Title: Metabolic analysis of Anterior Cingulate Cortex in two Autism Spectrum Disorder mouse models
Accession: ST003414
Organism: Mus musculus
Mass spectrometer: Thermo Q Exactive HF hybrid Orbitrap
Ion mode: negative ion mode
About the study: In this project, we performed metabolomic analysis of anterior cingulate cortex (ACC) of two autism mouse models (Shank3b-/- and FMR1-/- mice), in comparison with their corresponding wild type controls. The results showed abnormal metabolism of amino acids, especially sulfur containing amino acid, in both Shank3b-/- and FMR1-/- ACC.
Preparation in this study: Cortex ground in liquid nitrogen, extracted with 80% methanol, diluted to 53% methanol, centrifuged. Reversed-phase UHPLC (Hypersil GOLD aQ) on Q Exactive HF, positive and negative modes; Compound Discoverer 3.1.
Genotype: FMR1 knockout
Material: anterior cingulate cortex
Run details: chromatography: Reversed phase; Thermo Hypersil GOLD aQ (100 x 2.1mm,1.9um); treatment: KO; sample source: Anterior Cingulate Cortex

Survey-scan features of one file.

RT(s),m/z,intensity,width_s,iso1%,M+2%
947,769.505,9.9e5,16,52,-
947,896.569,1.5e5,9,-,-
947,873.573,1.0e5,20,-,-
948,401.328,3.5e5,6,23,-
948,267.270,2.8e5,5,-,-
948,451.326,2.3e5,17,35,-
948,361.312,1.9e5,9,-,-
948,817.647,1.9e5,18,50,-
949,381.317,1.3e5,4,-,-
949,782.500,1.2e5,17,-,-
949,846.554,1.1e5,8,53,-
949,499.254,1.1e5,4,-,-
950,771.512,1.5e5,16,-,-
950,836.507,1.1e5,6,54,-
951,474.154,1.6e5,92,-,-
952,832.516,6.7e5,18,60,-
952,798.649,4.9e5,13,51,16
952,838.563,4.8e5,11,53,21
952,688.406,2.8e5,50,-,-
952,858.670,2.3e5,12,54,-
952,886.548,1.8e5,15,48,-
953,888.627,2.6e5,28,-,-
953,812.513,1.5e5,8,66,-
953,917.542,1.5e5,18,62,-
953,1256.931,1.2e5,6,-,-
954,742.542,5.2e5,10,51,14
954,805.616,1.2e5,30,-,-
954,644.504,1.2e5,13,-,-
954,206.981,1.0e5,89,-,-
955,789.615,9.3e5,13,46,12
955,745.506,1.1e5,18,49,-
956,801.944,9.9e5,14,77,-
956,888.578,4.7e5,11,62,22
956,889.630,1.5e5,24,44,-
957,772.436,7.0e5,13,50,-
957,675.496,1.0e5,27,-,-
960,771.934,8.7e5,14,40,-
960,872.570,2.5e5,8,-,-
960,647.467,2.3e5,14,34,-
960,182.979,1.6e5,88,-,-
961,808.573,6.0e5,13,46,15
961,473.153,4.6e5,98,-,-
961,836.601,3.2e5,30,46,-
961,864.507,1.4e5,16,-,-
961,702.546,1.4e5,9,-,-
961,778.562,1.2e5,10,-,-
962,465.307,4.9e5,13,32,-
962,990.542,1.8e5,66,-,-
962,809.521,1.1e5,16,-,-
962,662.362,1.0e5,34,-,-
963,892.610,8.6e5,11,54,19
963,465.342,3.7e5,18,30,-
963,795.522,3.2e5,14,66,-
963,414.188,2.9e5,64,-,-
963,429.198,1.1e5,56,-,-
963,908.606,1.0e5,10,55,-
964,639.399,1.2e6,83,-,-
964,396.349,3.0e5,5,-,-
964,115.945,1.8e5,24,-,-
964,115.923,1.7e5,12,-,-
964,647.365,1.1e5,40,46,-
964,663.358,1.0e5,43,-,-
965,115.899,1.8e5,11,-,-
965,770.514,1.6e5,7,-,-
965,771.520,1.3e5,16,-,-
965,896.643,1.1e5,14,-,-
966,168.964,1.9e5,92,-,-
966,415.182,1.1e5,67,-,-
967,778.507,1.6e5,12,51,-
967,808.517,1.5e5,18,-,-
967,501.184,1.3e5,96,-,-
968,862.436,3.9e5,6,61,-
968,860.507,3.3e5,6,46,-
968,641.399,3.0e5,81,36,-
968,822.537,2.9e5,12,43,-
968,700.367,2.5e5,89,59,-
968,190.628,2.1e5,6,-,-
968,115.943,2.1e5,15,-,-
968,844.512,1.7e5,5,-,-
968,653.414,1.7e5,56,-,-
968,621.443,1.3e5,54,-,-
968,190.879,9.9e4,4,-,-
969,931.497,8.0e5,28,-,-
969,363.328,2.4e5,9,32,-
969,798.531,1.9e5,7,47,-
969,474.260,9.9e4,6,-,-
970,864.579,4.9e5,10,46,13
970,1090.482,4.2e5,20,-,-
971,325.312,2.9e5,11,-,-
971,536.506,2.7e5,7,39,-
971,788.549,2.0e5,34,-,-
972,596.528,4.3e5,7,40,-
972,933.002,2.1e5,27,-,-
972,750.547,4.5e5,8,47,-
972,707.679,1.1e5,17,123,-
973,890.525,2.0e5,14,61,-
973,688.494,1.3e5,6,-,-
974,931.999,7.0e5,26,62,-
974,838.540,7.0e5,6,52,-
974,1090.987,6.1e5,41,-,-
974,778.579,6.1e5,10,55,12
974,108.997,4.6e5,101,-,-
974,804.578,2.7e5,13,45,-
974,838.644,1.5e5,17,58,-
974,435.134,1.5e5,58,-,-
974,916.593,1.2e5,28,-,-
975,673.483,5.8e5,15,44,-
975,832.326,3.6e5,6,38,-
975,794.549,2.4e5,13,54,35
975,1089.982,2.4e5,22,-,-
975,699.499,2.3e5,13,48,-
975,744.557,2.2e5,13,49,-
975,312.292,1.8e5,6,-,-
975,758.573,1.6e5,13,56,-
975,932.585,1.3e5,17,-,-
975,204.649,1.3e5,14,-,-
976,1062.022,1.4e5,21,150,-
977,806.549,3.8e5,17,47,-
977,824.664,2.4e5,11,51,-
977,181.035,2.2e5,82,-,-
977,746.515,1.8e5,7,-,-
977,900.599,1.7e5,14,48,-
977,701.511,1.5e5,18,66,-
978,351.328,5.5e5,8,26,-
978,479.358,4.1e5,20,31,-
979,647.331,2.5e5,58,60,30
979,174.934,1.4e5,62,-,-
979,562.423,1.2e5,47,-,-
979,771.351,1.1e5,29,-,-
979,820.515,1.1e5,5,-,-
980,862.620,5.0e5,16,50,19
980,851.597,3.7e5,45,-,-
980,115.898,1.9e5,43,-,-
980,822.578,1.1e5,16,-,-
981,983.548,1.9e5,34,79,52
981,814.564,1.4e5,22,53,-
981,888.452,1.1e5,5,-,-
982,700.531,6.2e5,8,29,-
982,699.420,4.1e5,99,-,-
982,561.421,2.9e5,51,-,-
982,912.619,1.9e5,50,66,-
982,167.019,1.7e5,98,-,-
982,713.380,1.5e5,59,-,-
982,165.041,1.1e5,37,-,-
982,841.579,1.0e5,12,-,-
982,918.555,1.0e5,12,-,-
983,694.474,1.1e6,7,54,16
983,598.499,6.4e5,7,36,34
983,588.518,4.9e5,7,48,17
983,625.518,3.7e5,7,36,-
983,608.526,3.1e5,7,40,-
983,662.448,2.5e5,7,63,-
983,989.540,2.1e5,90,-,-
983,850.525,2.1e5,13,-,-
983,720.472,1.4e5,8,-,-
983,587.522,1.2e5,5,-,-
984,728.562,6.9e5,10,44,12
984,884.603,2.2e5,10,56,35
984,602.535,1.4e5,7,-,-
984,662.556,1.1e5,5,-,-
985,239.060,1.4e5,40,-,-
985,718.541,1.0e5,34,-,-
985,854.556,1.0e5,7,-,-
987,841.504,6.6e5,10,51,17
987,649.554,4.2e5,7,37,-
987,742.586,3.7e5,7,48,-
987,714.510,3.0e5,11,44,-
987,773.619,1.5e5,43,-,-
987,689.478,1.4e5,15,-,-
987,1237.537,1.1e5,36,-,-
987,193.016,1.1e5,86,-,-
988,761.584,6.4e5,9,45,12
988,909.553,2.3e5,15,-,-
988,802.607,1.6e5,7,-,-
988,1258.041,1.1e5,43,109,-
988,616.473,1.1e5,6,-,-
989,764.549,6.5e5,6,44,-
989,848.510,1.5e5,10,50,-
989,232.005,1.5e5,65,-,-
989,260.000,1.4e5,88,-,-
989,115.899,1.4e5,12,-,-
990,776.562,2.6e5,10,68,-
990,817.505,2.0e5,11,41,-
990,811.536,1.2e5,27,-,-
990,838.555,1.1e5,20,-,-
990,914.560,1.0e5,9,-,-
991,850.564,3.2e5,9,-,-
991,721.505,3.2e5,15,41,-
991,708.351,2.8e5,32,-,-
991,840.534,2.7e5,9,-,-
991,903.466,2.4e5,18,50,-
991,936.509,2.0e5,10,64,-
991,978.572,1.8e5,9,65,-
991,216.145,1.7e5,9,-,-
991,751.459,1.7e5,9,39,-
991,946.581,1.2e5,10,-,-
991,722.354,1.2e5,29,99,-
991,780.542,1.2e5,8,-,-
991,791.545,1.0e5,7,-,-
992,750.547,8.6e5,9,53,14
992,1112.495,2.4e5,36,105,-
992,804.554,1.4e5,9,-,-
992,910.555,1.3e5,19,-,-
993,1091.489,9.1e5,40,102,-
993,845.613,3.1e5,16,-,-
993,493.373,2.1e5,18,42,-
993,610.401,1.1e5,32,-,-
993,837.543,4.8e5,20,-,-
993,1063.030,3.8e5,24,-,-
993,709.020,1.8e5,20,-,-
993,268.013,1.0e5,73,-,-
994,786.532,3.5e5,22,50,-
994,797.536,1.8e5,26,-,-
994,1279.546,1.4e5,8,-,-
994,860.605,1.3e5,18,74,-
995,844.610,6.3e5,15,-,-
995,708.685,2.9e5,35,-,-
995,810.531,2.4e5,28,-,-
995,903.968,1.9e5,20,-,-
995,1113.497,1.8e5,17,-,-
995,1064.533,1.4e5,24,-,-
995,115.923,1.3e5,13,-,-
996,365.343,1.2e6,11,28,-
996,832.573,2.8e5,19,52,-
996,444.244,1.5e5,23,-,-
996,923.476,1.2e5,20,-,-
996,1237.036,1.0e5,39,-,-
997,856.513,5.6e5,21,55,-
997,445.240,1.5e5,21,-,-
997,324.041,1.4e5,26,-,-
997,1084.034,1.4e5,17,121,-
997,208.633,1.1e5,25,-,-
998,1063.531,4.1e5,26,-,-
998,844.515,1.6e5,8,62,-
998,928.471,1.3e5,12,74,-
998,828.519,1.3e5,8,62,-
998,846.442,1.1e5,6,-,-
998,186.629,1.1e5,7,-,-
998,280.034,1.0e5,44,-,-
999,918.484,9.1e5,16,-,-
999,878.500,1.5e5,13,52,-
999,458.267,1.1e5,7,-,-
1000,760.516,3.1e5,27,51,-
1000,675.570,1.3e5,8,-,-
1001,787.599,8.5e5,10,49,15
1001,951.471,7.0e5,24,61,28
1001,726.547,2.4e5,13,48,-
1001,776.522,1.5e5,8,49,-
1001,764.549,1.4e5,7,50,-
1001,281.030,1.0e5,36,-,-
1002,950.473,2.9e5,18,-,-
1002,1064.033,2.8e5,21,20,-
1002,806.559,2.6e5,9,43,18
1002,919.487,1.2e5,15,-,-
1002,906.590,1.0e5,10,72,-
1002,927.467,9.9e4,21,-,-
1005,856.573,3.1e5,9,48,20
1006,826.563,1.5e5,7,-,-
1007,766.543,1.1e5,10,51,-
1008,922.582,1.5e5,9,56,-
1009,262.032,2.0e5,5,-,-
1010,236.041,1.1e5,6,-,-
1012,218.972,1.3e5,4,-,-
1013,219.023,1.5e5,4,-,-
1014,218.092,1.3e5,8,-,-
1014,262.119,1.3e5,5,-,-
1014,219.090,1.2e5,5,-,-
1014,262.959,1.1e5,6,-,-
1014,262.026,2.0e5,8,-,-
1014,218.089,1.9e5,10,-,-
1014,262.115,1.7e5,7,-,-
1014,219.087,1.6e5,7,-,-
1015,203.095,2.6e5,9,-,-
1016,218.968,1.6e5,7,-,-
1016,261.959,1.5e5,6,-,-
1018,262.119,1.4e5,3,-,-
1018,217.975,2.0e5,5,-,-
1018,218.093,1.6e5,2,-,-
1018,219.089,1.4e5,4,-,-
